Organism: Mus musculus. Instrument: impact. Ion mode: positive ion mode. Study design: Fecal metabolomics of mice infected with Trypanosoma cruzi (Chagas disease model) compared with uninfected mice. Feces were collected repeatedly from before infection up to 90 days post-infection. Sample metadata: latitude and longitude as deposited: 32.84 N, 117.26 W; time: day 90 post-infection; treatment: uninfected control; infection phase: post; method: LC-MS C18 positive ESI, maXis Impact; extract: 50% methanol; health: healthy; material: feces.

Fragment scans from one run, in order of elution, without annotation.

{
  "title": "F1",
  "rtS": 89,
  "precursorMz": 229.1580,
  "mz_array": [70.072, 71.076, 84.086, 86.102, 110.076, 129.106, 130.069, 130.089, 147.117, 229.156],
  "intensity_array": [1000, 62, 310, 201, 161, 90, 77, 80, 103, 88]
}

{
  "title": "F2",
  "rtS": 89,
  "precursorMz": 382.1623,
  "mz_array": [84.049, 102.059, 120.085, 136.080, 155.085, 165.058, 173.095, 182.086, 247.111, 293.117],
  "intensity_array": [236, 1000, 249, 782, 187, 566, 718, 700, 255, 269]
}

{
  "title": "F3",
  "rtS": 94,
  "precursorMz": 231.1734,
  "mz_array": [69.077, 70.071, 84.086, 86.102, 110.075, 118.070, 130.091, 146.097, 147.117, 163.035],
  "intensity_array": [103, 314, 173, 1000, 72, 65, 103, 73, 78, 74]
}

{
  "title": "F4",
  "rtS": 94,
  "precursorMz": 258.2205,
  "mz_array": [84.087, 86.103, 128.111, 129.110, 144.086, 145.021, 163.030, 181.042, 234.953, 252.965],
  "intensity_array": [155, 163, 1000, 127, 138, 182, 195, 165, 577, 165]
}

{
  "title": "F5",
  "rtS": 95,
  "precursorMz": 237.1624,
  "mz_array": [84.086, 107.054, 110.076, 130.090, 144.085, 147.116, 198.932, 216.946, 220.137, 234.955],
  "intensity_array": [217, 552, 189, 251, 260, 131, 146, 244, 133, 1000]
}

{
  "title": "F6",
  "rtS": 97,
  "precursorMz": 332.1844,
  "mz_array": [84.050, 84.085, 86.102, 90.059, 102.060, 129.105, 155.086, 201.090, 215.142, 243.139],
  "intensity_array": [266, 88, 963, 216, 179, 125, 277, 1000, 329, 102]
}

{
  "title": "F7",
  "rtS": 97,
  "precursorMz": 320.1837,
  "mz_array": [86.101, 98.064, 102.059, 110.075, 116.074, 132.085, 132.105, 144.084, 159.097, 161.096],
  "intensity_array": [199, 189, 235, 223, 1000, 190, 187, 185, 436, 392]
}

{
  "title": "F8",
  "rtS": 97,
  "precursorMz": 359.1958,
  "mz_array": [84.051, 84.086, 86.102, 102.059, 129.106, 130.090, 133.065, 147.117, 173.099, 199.184],
  "intensity_array": [171, 242, 1000, 251, 286, 369, 252, 259, 327, 349]
}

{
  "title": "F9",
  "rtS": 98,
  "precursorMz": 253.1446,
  "mz_array": [84.086, 86.102, 120.085, 130.090, 145.022, 163.032, 181.042, 198.932, 216.945, 234.954],
  "intensity_array": [129, 99, 267, 128, 193, 196, 233, 101, 239, 1000]
}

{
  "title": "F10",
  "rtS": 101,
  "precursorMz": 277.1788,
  "mz_array": [70.071, 91.059, 100.080, 116.074, 118.091, 119.053, 136.080, 216.945, 234.955, 252.964],
  "intensity_array": [159, 186, 875, 138, 748, 260, 717, 169, 1000, 208]
}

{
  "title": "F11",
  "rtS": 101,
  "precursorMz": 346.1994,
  "mz_array": [72.087, 84.085, 86.102, 126.060, 144.069, 171.080, 185.168, 189.092, 197.132, 247.133],
  "intensity_array": [295, 168, 1000, 217, 134, 146, 628, 361, 159, 275]
}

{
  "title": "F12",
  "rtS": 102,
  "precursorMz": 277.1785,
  "mz_array": [70.072, 91.059, 100.081, 116.076, 118.090, 119.054, 136.080, 216.942, 234.954, 252.965],
  "intensity_array": [81, 183, 572, 293, 404, 193, 1000, 86, 531, 133]
}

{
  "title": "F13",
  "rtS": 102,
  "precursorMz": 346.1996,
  "mz_array": [72.087, 84.050, 84.086, 86.102, 102.059, 126.059, 171.078, 185.168, 189.091, 247.131],
  "intensity_array": [229, 146, 166, 1000, 185, 256, 141, 600, 258, 198]
}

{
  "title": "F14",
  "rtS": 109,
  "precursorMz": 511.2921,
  "mz_array": [155.122, 214.195, 229.204, 251.074, 265.089, 266.094, 476.256, 493.283, 494.286, 511.290],
  "intensity_array": [188, 95, 112, 174, 467, 107, 85, 1000, 469, 276]
}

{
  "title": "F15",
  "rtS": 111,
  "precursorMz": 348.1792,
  "mz_array": [86.102, 102.059, 126.059, 132.106, 144.070, 154.054, 171.079, 189.092, 197.133, 243.138],
  "intensity_array": [409, 182, 549, 339, 372, 325, 302, 1000, 185, 177]
}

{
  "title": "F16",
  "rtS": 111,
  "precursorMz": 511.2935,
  "mz_array": [155.122, 214.194, 229.205, 251.074, 265.088, 266.092, 476.255, 493.282, 494.287, 511.293],
  "intensity_array": [171, 108, 97, 204, 402, 113, 99, 1000, 395, 325]
}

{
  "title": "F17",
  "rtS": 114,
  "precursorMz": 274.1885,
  "mz_array": [84.086, 86.101, 110.075, 129.107, 130.090, 175.123, 198.933, 216.945, 234.955, 252.965],
  "intensity_array": [160, 99, 124, 240, 146, 92, 181, 208, 1000, 275]
}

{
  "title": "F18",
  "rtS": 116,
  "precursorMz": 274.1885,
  "mz_array": [86.102, 110.076, 120.084, 129.107, 130.092, 166.985, 184.992, 216.944, 234.955, 252.965],
  "intensity_array": [113, 109, 90, 163, 87, 137, 80, 232, 1000, 209]
}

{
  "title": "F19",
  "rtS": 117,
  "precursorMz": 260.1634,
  "mz_array": [84.050, 86.102, 101.076, 120.085, 132.106, 143.122, 189.126, 213.010, 231.021, 234.955],
  "intensity_array": [148, 654, 113, 316, 1000, 508, 234, 112, 213, 326]
}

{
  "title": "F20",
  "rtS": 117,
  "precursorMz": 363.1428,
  "mz_array": [86.040, 110.076, 176.073, 232.110, 260.106, 276.100, 278.116, 279.120, 304.096, 305.099],
  "intensity_array": [153, 92, 62, 70, 358, 51, 495, 55, 1000, 169]
}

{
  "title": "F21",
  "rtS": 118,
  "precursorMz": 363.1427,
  "mz_array": [86.041, 110.076, 113.076, 232.114, 233.098, 260.105, 261.111, 278.115, 304.096, 305.097],
  "intensity_array": [152, 48, 49, 59, 46, 342, 50, 401, 1000, 128]
}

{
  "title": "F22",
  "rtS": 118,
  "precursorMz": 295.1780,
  "mz_array": [107.053, 113.076, 120.083, 121.034, 121.068, 206.122, 218.120, 277.000, 277.171, 295.177],
  "intensity_array": [1000, 195, 222, 381, 254, 791, 381, 214, 243, 470]
}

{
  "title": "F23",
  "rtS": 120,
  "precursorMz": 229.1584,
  "mz_array": [69.076, 70.071, 72.087, 84.086, 86.102, 110.076, 116.075, 117.079, 121.033, 175.122],
  "intensity_array": [104, 374, 123, 83, 743, 113, 1000, 83, 87, 163]
}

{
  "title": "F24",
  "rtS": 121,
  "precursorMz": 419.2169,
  "mz_array": [86.101, 102.060, 126.059, 143.121, 154.052, 171.081, 173.132, 189.091, 203.143, 217.086],
  "intensity_array": [411, 179, 182, 193, 175, 179, 397, 1000, 206, 489]
}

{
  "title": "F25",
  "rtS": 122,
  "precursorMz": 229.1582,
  "mz_array": [69.076, 70.071, 72.087, 86.102, 110.076, 116.076, 130.097, 158.095, 174.988, 175.123],
  "intensity_array": [77, 273, 72, 775, 131, 1000, 65, 61, 85, 95]
}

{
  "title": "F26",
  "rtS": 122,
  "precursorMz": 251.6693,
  "mz_array": [84.085, 86.102, 110.077, 120.085, 130.091, 137.065, 147.117, 198.934, 216.945, 234.955],
  "intensity_array": [158, 95, 191, 193, 143, 73, 89, 97, 196, 1000]
}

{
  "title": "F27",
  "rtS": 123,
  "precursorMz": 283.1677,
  "mz_array": [70.072, 84.085, 110.076, 120.085, 130.070, 136.081, 137.064, 152.072, 195.116, 231.022],
  "intensity_array": [170, 132, 95, 213, 139, 139, 1000, 102, 170, 169]
}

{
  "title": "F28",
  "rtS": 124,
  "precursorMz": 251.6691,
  "mz_array": [84.087, 86.102, 110.076, 120.085, 130.091, 147.117, 198.933, 216.943, 234.954, 235.952],
  "intensity_array": [184, 130, 261, 296, 148, 112, 165, 247, 1000, 117]
}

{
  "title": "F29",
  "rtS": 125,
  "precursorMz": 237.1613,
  "mz_array": [72.087, 84.086, 86.103, 121.069, 129.106, 130.092, 141.109, 198.934, 216.944, 234.955],
  "intensity_array": [139, 314, 223, 157, 143, 130, 112, 198, 239, 1000]
}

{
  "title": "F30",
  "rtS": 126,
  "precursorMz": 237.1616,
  "mz_array": [72.088, 84.086, 86.102, 130.093, 141.105, 147.116, 198.935, 203.941, 216.943, 234.954],
  "intensity_array": [151, 219, 223, 170, 153, 109, 147, 109, 308, 1000]
}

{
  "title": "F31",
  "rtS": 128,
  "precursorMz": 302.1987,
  "mz_array": [81.076, 84.086, 86.101, 102.096, 110.076, 123.122, 128.112, 129.106, 145.102, 302.198],
  "intensity_array": [76, 228, 176, 1000, 73, 354, 81, 72, 64, 190]
}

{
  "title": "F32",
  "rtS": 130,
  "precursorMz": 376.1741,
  "mz_array": [84.049, 86.102, 102.059, 132.105, 154.052, 157.065, 181.064, 197.132, 199.074, 217.085],
  "intensity_array": [406, 281, 508, 260, 251, 336, 787, 261, 334, 1000]
}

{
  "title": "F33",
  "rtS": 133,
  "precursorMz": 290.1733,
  "mz_array": [74.066, 84.051, 86.102, 110.076, 130.091, 131.086, 132.107, 143.122, 159.082, 189.127],
  "intensity_array": [280, 156, 437, 187, 125, 314, 1000, 670, 148, 375]
}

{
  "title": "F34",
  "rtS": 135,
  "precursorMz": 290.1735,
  "mz_array": [74.066, 84.050, 84.087, 86.102, 113.076, 131.085, 132.106, 143.121, 159.082, 189.127],
  "intensity_array": [389, 132, 122, 738, 139, 328, 1000, 698, 110, 388]
}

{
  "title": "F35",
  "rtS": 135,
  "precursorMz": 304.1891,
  "mz_array": [74.066, 86.101, 100.081, 102.096, 110.067, 123.120, 130.091, 132.105, 145.101, 146.084],
  "intensity_array": [339, 449, 1000, 442, 181, 181, 232, 299, 496, 203]
}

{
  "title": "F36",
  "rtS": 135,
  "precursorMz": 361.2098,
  "mz_array": [84.051, 84.086, 86.102, 119.086, 130.091, 132.107, 133.065, 143.122, 242.153, 304.095],
  "intensity_array": [285, 289, 1000, 472, 299, 319, 336, 286, 338, 346]
}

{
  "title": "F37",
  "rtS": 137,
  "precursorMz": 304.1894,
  "mz_array": [74.066, 84.086, 86.102, 100.080, 101.078, 102.097, 130.090, 132.107, 145.101, 146.085],
  "intensity_array": [246, 178, 356, 1000, 189, 203, 209, 365, 827, 319]
}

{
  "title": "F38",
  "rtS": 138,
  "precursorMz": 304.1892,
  "mz_array": [74.066, 84.087, 86.101, 100.080, 101.078, 129.108, 130.091, 132.106, 145.101, 146.086],
  "intensity_array": [155, 174, 173, 1000, 87, 94, 124, 235, 479, 191]
}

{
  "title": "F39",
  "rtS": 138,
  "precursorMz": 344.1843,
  "mz_array": [86.103, 110.076, 116.075, 136.080, 156.083, 196.063, 201.128, 231.101, 285.101, 342.204],
  "intensity_array": [574, 1000, 802, 596, 310, 448, 287, 677, 302, 446]
}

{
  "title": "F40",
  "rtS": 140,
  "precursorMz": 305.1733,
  "mz_array": [84.085, 86.102, 100.080, 110.076, 129.107, 130.091, 132.106, 145.102, 146.085, 259.169],
  "intensity_array": [98, 146, 1000, 86, 75, 98, 163, 151, 308, 74]
}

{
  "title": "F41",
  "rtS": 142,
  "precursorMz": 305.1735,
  "mz_array": [84.050, 84.087, 86.101, 100.081, 110.076, 132.107, 136.080, 137.112, 145.101, 146.086],
  "intensity_array": [82, 99, 154, 1000, 283, 136, 104, 81, 159, 252]
}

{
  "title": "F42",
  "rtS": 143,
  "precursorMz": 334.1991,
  "mz_array": [74.066, 84.050, 86.102, 102.060, 130.091, 132.106, 157.101, 173.096, 175.111, 233.152],
  "intensity_array": [136, 146, 197, 295, 1000, 322, 155, 221, 340, 161]
}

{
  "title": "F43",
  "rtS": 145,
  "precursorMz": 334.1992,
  "mz_array": [84.050, 86.102, 102.060, 112.080, 130.090, 132.106, 173.096, 175.112, 197.133, 233.153],
  "intensity_array": [160, 201, 322, 143, 1000, 217, 205, 337, 156, 154]
}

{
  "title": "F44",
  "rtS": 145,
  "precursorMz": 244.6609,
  "mz_array": [84.049, 84.086, 86.101, 129.106, 130.091, 147.117, 151.050, 156.084, 182.068, 228.073],
  "intensity_array": [322, 697, 502, 267, 774, 517, 426, 539, 1000, 292]
}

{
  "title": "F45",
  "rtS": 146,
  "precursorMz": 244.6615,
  "mz_array": [84.050, 84.087, 86.102, 110.077, 129.106, 130.091, 147.117, 151.049, 156.085, 182.067],
  "intensity_array": [304, 1000, 637, 243, 284, 623, 403, 374, 623, 902]
}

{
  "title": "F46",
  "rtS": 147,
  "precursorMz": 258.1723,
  "mz_array": [84.050, 84.086, 86.101, 107.054, 110.075, 138.096, 155.122, 170.065, 175.123, 183.117],
  "intensity_array": [452, 492, 809, 664, 1000, 562, 472, 779, 821, 898]
}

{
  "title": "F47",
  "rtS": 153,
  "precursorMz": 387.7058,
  "mz_array": [70.071, 86.102, 129.107, 130.091, 143.049, 147.117, 201.126, 239.105, 244.169, 331.200],
  "intensity_array": [172, 256, 184, 220, 173, 434, 224, 203, 1000, 293]
}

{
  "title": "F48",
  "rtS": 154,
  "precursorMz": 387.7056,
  "mz_array": [70.071, 84.086, 86.102, 129.106, 130.091, 147.117, 157.101, 201.127, 244.169, 331.200],
  "intensity_array": [246, 186, 338, 227, 208, 428, 192, 258, 1000, 271]
}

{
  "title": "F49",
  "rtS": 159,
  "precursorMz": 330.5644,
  "mz_array": [162.059, 163.063, 202.022, 210.048, 220.032, 238.043, 254.037, 256.053, 264.022, 282.032],
  "intensity_array": [1000, 98, 75, 80, 94, 131, 69, 134, 175, 377]
}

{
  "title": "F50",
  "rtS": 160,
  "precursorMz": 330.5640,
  "mz_array": [162.059, 163.062, 202.022, 210.047, 220.032, 238.042, 254.037, 256.053, 264.021, 282.032],
  "intensity_array": [1000, 93, 70, 81, 96, 148, 72, 135, 181, 391]
}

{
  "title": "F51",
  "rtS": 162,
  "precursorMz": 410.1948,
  "mz_array": [120.085, 129.106, 136.079, 162.059, 182.085, 190.054, 201.127, 208.063, 247.111, 293.117],
  "intensity_array": [207, 136, 167, 1000, 184, 190, 276, 244, 161, 173]
}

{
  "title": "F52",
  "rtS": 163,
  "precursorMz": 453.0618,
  "mz_array": [86.101, 110.076, 129.107, 147.117, 162.059, 245.188, 246.011, 256.051, 264.022, 282.031],
  "intensity_array": [393, 212, 224, 164, 555, 612, 163, 167, 492, 1000]
}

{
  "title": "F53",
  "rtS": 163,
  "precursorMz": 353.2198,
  "mz_array": [84.086, 110.076, 130.090, 162.059, 165.106, 248.180, 290.190, 294.186, 336.194, 353.220],
  "intensity_array": [245, 189, 190, 238, 847, 532, 202, 198, 1000, 272]
}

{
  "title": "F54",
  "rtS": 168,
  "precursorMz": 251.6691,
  "mz_array": [84.050, 84.086, 86.102, 110.077, 120.085, 129.106, 130.091, 147.117, 175.122, 215.143],
  "intensity_array": [196, 869, 1000, 206, 281, 260, 683, 424, 187, 181]
}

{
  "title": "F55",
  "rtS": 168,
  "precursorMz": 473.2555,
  "mz_array": [86.102, 129.107, 130.091, 147.116, 183.118, 201.126, 204.138, 229.121, 229.158, 263.108],
  "intensity_array": [529, 402, 247, 390, 245, 1000, 235, 351, 387, 335]
}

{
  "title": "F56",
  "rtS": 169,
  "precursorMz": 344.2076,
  "mz_array": [84.086, 86.102, 110.075, 127.091, 129.106, 130.091, 141.106, 147.117, 186.128, 262.142],
  "intensity_array": [604, 1000, 444, 379, 705, 737, 728, 879, 521, 788]
}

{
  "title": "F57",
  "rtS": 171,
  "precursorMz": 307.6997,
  "mz_array": [86.102, 110.076, 129.106, 130.091, 147.117, 170.100, 175.123, 244.169, 264.212, 301.191],
  "intensity_array": [955, 1000, 443, 511, 556, 400, 577, 499, 383, 502]
}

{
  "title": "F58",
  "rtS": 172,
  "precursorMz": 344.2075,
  "mz_array": [84.087, 86.102, 110.076, 129.107, 130.091, 136.081, 141.107, 147.117, 186.126, 201.128],
  "intensity_array": [179, 429, 1000, 237, 300, 261, 272, 357, 165, 161]
}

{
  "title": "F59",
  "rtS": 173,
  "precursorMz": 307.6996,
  "mz_array": [70.071, 84.086, 86.102, 110.076, 112.092, 120.085, 129.107, 130.090, 170.100, 175.123],
  "intensity_array": [937, 502, 1000, 908, 752, 472, 464, 566, 634, 490]
}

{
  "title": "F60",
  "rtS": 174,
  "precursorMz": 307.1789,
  "mz_array": [70.071, 84.087, 86.102, 110.076, 112.091, 128.075, 129.106, 130.091, 137.065, 170.100],
  "intensity_array": [1000, 276, 433, 445, 794, 259, 218, 270, 437, 386]
}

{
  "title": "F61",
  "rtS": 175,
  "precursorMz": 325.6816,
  "mz_array": [84.087, 86.102, 110.075, 120.085, 129.106, 130.069, 130.091, 136.080, 147.117, 235.111],
  "intensity_array": [278, 443, 271, 1000, 358, 211, 328, 322, 251, 200]
}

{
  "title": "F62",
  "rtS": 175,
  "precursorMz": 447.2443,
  "mz_array": [86.102, 129.106, 130.090, 136.080, 147.118, 185.168, 199.184, 201.091, 204.138, 261.158],
  "intensity_array": [1000, 208, 221, 515, 244, 416, 405, 228, 219, 208]
}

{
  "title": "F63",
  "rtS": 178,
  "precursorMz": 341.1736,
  "mz_array": [86.101, 108.049, 110.076, 122.065, 126.059, 136.079, 138.060, 166.054, 297.148, 341.173],
  "intensity_array": [547, 971, 628, 290, 499, 266, 453, 1000, 757, 632]
}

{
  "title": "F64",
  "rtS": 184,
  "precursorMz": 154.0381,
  "mz_array": [77.045, 102.052, 117.063, 128.054, 129.062, 130.068, 132.049, 133.056, 143.034, 146.064],
  "intensity_array": [70, 54, 64, 575, 1000, 244, 261, 131, 57, 405]
}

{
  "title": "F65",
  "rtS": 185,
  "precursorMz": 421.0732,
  "mz_array": [86.102, 120.086, 136.080, 146.065, 159.094, 230.017, 230.044, 248.026, 266.036, 267.040],
  "intensity_array": [220, 310, 331, 219, 214, 198, 173, 395, 1000, 168]
}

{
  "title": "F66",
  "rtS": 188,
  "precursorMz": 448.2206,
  "mz_array": [70.071, 86.102, 120.085, 136.080, 141.070, 147.117, 159.095, 166.091, 201.127, 263.142],
  "intensity_array": [287, 534, 512, 325, 230, 255, 303, 384, 328, 1000]
}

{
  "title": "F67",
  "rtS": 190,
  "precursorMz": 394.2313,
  "mz_array": [70.071, 86.102, 110.075, 120.085, 130.091, 136.080, 147.117, 159.096, 185.168, 279.137],
  "intensity_array": [328, 1000, 585, 713, 332, 685, 344, 502, 568, 521]
}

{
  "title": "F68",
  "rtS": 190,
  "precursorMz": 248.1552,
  "mz_array": [84.086, 107.054, 112.117, 113.076, 120.061, 131.054, 155.122, 210.071, 225.095, 226.097],
  "intensity_array": [135, 100, 203, 131, 98, 108, 563, 166, 1000, 118]
}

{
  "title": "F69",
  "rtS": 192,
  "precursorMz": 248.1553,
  "mz_array": [84.086, 91.059, 107.054, 112.117, 113.076, 131.054, 155.122, 210.071, 225.094, 226.098],
  "intensity_array": [149, 106, 119, 224, 126, 108, 605, 160, 1000, 146]
}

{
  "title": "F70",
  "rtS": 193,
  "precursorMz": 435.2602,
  "mz_array": [70.071, 86.102, 129.106, 185.168, 199.111, 204.138, 227.106, 301.153, 318.179, 329.185],
  "intensity_array": [313, 1000, 406, 911, 896, 651, 896, 309, 511, 320]
}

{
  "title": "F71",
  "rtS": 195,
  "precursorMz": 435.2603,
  "mz_array": [70.071, 86.102, 129.107, 147.117, 185.169, 199.112, 204.138, 215.142, 227.106, 318.179],
  "intensity_array": [312, 1000, 361, 333, 872, 819, 672, 303, 888, 339]
}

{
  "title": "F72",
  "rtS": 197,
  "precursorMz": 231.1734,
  "mz_array": [72.087, 73.091, 86.102, 132.105, 155.122, 196.138],
  "intensity_array": [1000, 49, 237, 118, 80, 47]
}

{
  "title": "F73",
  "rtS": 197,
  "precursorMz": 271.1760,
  "mz_array": [84.086, 107.054, 112.117, 135.048, 150.072, 155.122, 163.079, 165.095, 191.074, 206.121],
  "intensity_array": [173, 1000, 415, 173, 537, 493, 209, 253, 474, 126]
}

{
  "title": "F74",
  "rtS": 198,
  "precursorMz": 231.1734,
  "mz_array": [70.069, 72.087, 86.102, 110.075, 132.105, 145.104, 155.122, 187.091, 202.022, 205.101],
  "intensity_array": [60, 1000, 228, 88, 119, 49, 102, 102, 59, 304]
}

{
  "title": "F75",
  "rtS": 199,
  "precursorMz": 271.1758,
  "mz_array": [84.086, 107.054, 112.116, 135.049, 148.056, 150.071, 155.122, 163.079, 165.095, 191.074],
  "intensity_array": [201, 1000, 359, 176, 107, 540, 462, 184, 241, 443]
}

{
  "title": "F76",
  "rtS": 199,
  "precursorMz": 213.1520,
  "mz_array": [79.060, 91.060, 93.075, 97.069, 105.075, 107.090, 133.105, 135.121, 136.124, 149.137],
  "intensity_array": [211, 67, 302, 58, 55, 200, 131, 1000, 86, 74]
}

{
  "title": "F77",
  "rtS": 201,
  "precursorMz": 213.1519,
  "mz_array": [79.060, 81.076, 91.059, 93.075, 105.051, 105.075, 107.091, 133.106, 135.121, 136.124],
  "intensity_array": [247, 116, 88, 290, 83, 81, 195, 209, 1000, 84]
}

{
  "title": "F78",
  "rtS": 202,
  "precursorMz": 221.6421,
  "mz_array": [105.048, 107.054, 108.057, 121.068, 162.059, 206.121],
  "intensity_array": [42, 1000, 74, 45, 133, 246]
}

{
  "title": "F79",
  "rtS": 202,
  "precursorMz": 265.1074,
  "mz_array": [70.071, 72.087, 84.086, 107.089, 110.077, 120.085, 121.070, 146.063, 166.089, 234.045],
  "intensity_array": [101, 117, 110, 172, 230, 1000, 105, 110, 116, 134]
}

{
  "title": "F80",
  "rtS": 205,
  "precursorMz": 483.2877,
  "mz_array": [136.080, 147.117, 169.137, 185.096, 197.132, 213.090, 294.183, 296.127, 442.305, 481.263],
  "intensity_array": [539, 309, 261, 443, 327, 393, 339, 377, 295, 1000]
}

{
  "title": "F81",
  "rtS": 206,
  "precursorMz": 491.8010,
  "mz_array": [86.102, 120.085, 129.106, 136.080, 155.121, 199.184, 217.085, 421.214, 466.272, 478.271],
  "intensity_array": [893, 422, 325, 455, 472, 511, 411, 395, 1000, 449]
}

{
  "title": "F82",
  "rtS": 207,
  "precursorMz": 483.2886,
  "mz_array": [86.102, 110.076, 120.085, 136.080, 169.138, 185.096, 197.132, 213.091, 296.126, 481.263],
  "intensity_array": [604, 530, 525, 814, 445, 590, 489, 450, 497, 1000]
}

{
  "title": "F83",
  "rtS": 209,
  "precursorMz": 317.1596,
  "mz_array": [84.086, 86.102, 110.076, 120.085, 140.075, 157.138, 159.094, 245.139, 246.143, 317.160],
  "intensity_array": [88, 223, 107, 232, 74, 96, 75, 1000, 79, 907]
}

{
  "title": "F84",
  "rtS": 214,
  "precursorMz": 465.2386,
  "mz_array": [86.102, 110.076, 120.085, 136.080, 141.070, 159.082, 173.133, 187.076, 201.127, 279.173],
  "intensity_array": [428, 136, 1000, 264, 150, 225, 259, 155, 153, 142]
}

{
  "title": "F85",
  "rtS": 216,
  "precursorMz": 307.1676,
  "mz_array": [124.081, 136.080, 137.083, 138.096, 152.076, 164.075, 165.078, 182.085],
  "intensity_array": [72, 637, 60, 521, 117, 1000, 83, 41]
}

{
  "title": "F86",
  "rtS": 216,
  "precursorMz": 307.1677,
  "mz_array": [120.086, 122.065, 124.080, 136.080, 137.084, 138.096, 152.074, 164.075, 165.079, 182.086],
  "intensity_array": [42, 48, 44, 686, 70, 539, 102, 1000, 81, 53]
}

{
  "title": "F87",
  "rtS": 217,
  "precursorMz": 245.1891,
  "mz_array": [69.077, 81.075, 86.101, 93.075, 107.090, 109.105, 119.090, 121.107, 163.153, 225.093],
  "intensity_array": [135, 77, 1000, 94, 310, 110, 98, 142, 234, 148]
}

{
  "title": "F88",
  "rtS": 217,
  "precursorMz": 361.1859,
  "mz_array": [86.101, 110.075, 120.085, 231.123, 289.165, 290.169, 361.186],
  "intensity_array": [117, 116, 93, 42, 1000, 149, 761]
}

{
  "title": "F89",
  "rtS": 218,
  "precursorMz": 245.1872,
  "mz_array": [84.085, 86.102, 91.061, 93.075, 105.074, 107.091, 109.105, 121.106, 135.121, 163.153],
  "intensity_array": [85, 1000, 93, 161, 107, 471, 114, 139, 156, 347]
}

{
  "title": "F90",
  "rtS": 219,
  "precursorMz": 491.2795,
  "mz_array": [86.102, 110.076, 116.075, 120.085, 136.081, 145.065, 171.153, 199.147, 227.142, 263.142],
  "intensity_array": [157, 117, 163, 354, 98, 1000, 116, 677, 174, 143]
}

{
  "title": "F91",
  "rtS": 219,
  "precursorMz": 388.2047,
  "mz_array": [86.102, 110.075, 116.075, 120.085, 182.053, 194.053, 199.075, 278.991, 372.189, 386.187],
  "intensity_array": [327, 204, 451, 1000, 174, 164, 171, 322, 816, 235]
}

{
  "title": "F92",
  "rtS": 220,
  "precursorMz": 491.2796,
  "mz_array": [86.102, 110.075, 116.075, 120.085, 136.080, 145.065, 199.147, 227.141, 229.159, 263.141],
  "intensity_array": [355, 232, 208, 485, 324, 1000, 599, 196, 204, 368]
}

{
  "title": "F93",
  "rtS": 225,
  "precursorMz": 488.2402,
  "mz_array": [86.102, 120.086, 122.064, 138.059, 145.065, 166.054, 199.184, 243.091, 243.136, 488.240],
  "intensity_array": [428, 330, 159, 205, 534, 1000, 248, 286, 184, 273]
}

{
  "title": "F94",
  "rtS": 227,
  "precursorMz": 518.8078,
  "mz_array": [86.101, 116.075, 118.090, 120.085, 140.075, 147.117, 211.148, 231.174, 260.201, 263.143],
  "intensity_array": [487, 224, 278, 1000, 331, 384, 293, 312, 300, 225]
}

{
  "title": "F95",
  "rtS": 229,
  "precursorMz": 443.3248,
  "mz_array": [86.102, 120.085, 136.080, 169.138, 173.133, 185.169, 197.133, 206.122, 213.163, 229.160],
  "intensity_array": [814, 689, 617, 449, 315, 712, 337, 1000, 330, 365]
}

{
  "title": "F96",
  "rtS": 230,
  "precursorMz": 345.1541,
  "mz_array": [86.101, 120.085, 190.129, 273.134, 274.137, 287.149, 299.110, 309.092, 327.101, 345.154],
  "intensity_array": [180, 125, 74, 1000, 112, 109, 74, 145, 107, 933]
}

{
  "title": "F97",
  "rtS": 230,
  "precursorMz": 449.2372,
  "mz_array": [86.102, 120.085, 130.069, 159.096, 170.064, 216.107, 263.145, 377.217, 378.221, 449.238],
  "intensity_array": [226, 206, 147, 272, 133, 96, 78, 921, 240, 1000]
}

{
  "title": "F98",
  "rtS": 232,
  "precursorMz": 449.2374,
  "mz_array": [86.102, 120.085, 136.080, 159.097, 170.065, 173.133, 180.106, 377.218, 378.220, 449.239],
  "intensity_array": [268, 235, 153, 192, 114, 81, 161, 1000, 223, 921]
}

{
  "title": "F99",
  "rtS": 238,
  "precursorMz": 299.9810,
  "mz_array": [177.015, 189.968, 193.977, 207.978, 225.987, 235.003, 236.006, 243.998, 244.998, 281.008],
  "intensity_array": [491, 260, 341, 465, 615, 1000, 216, 917, 81, 201]
}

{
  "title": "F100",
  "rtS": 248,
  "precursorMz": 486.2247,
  "mz_array": [86.102, 120.085, 138.096, 168.069, 182.085, 233.168, 261.163, 345.147, 349.142, 484.303],
  "intensity_array": [385, 590, 358, 502, 362, 1000, 469, 717, 686, 437]
}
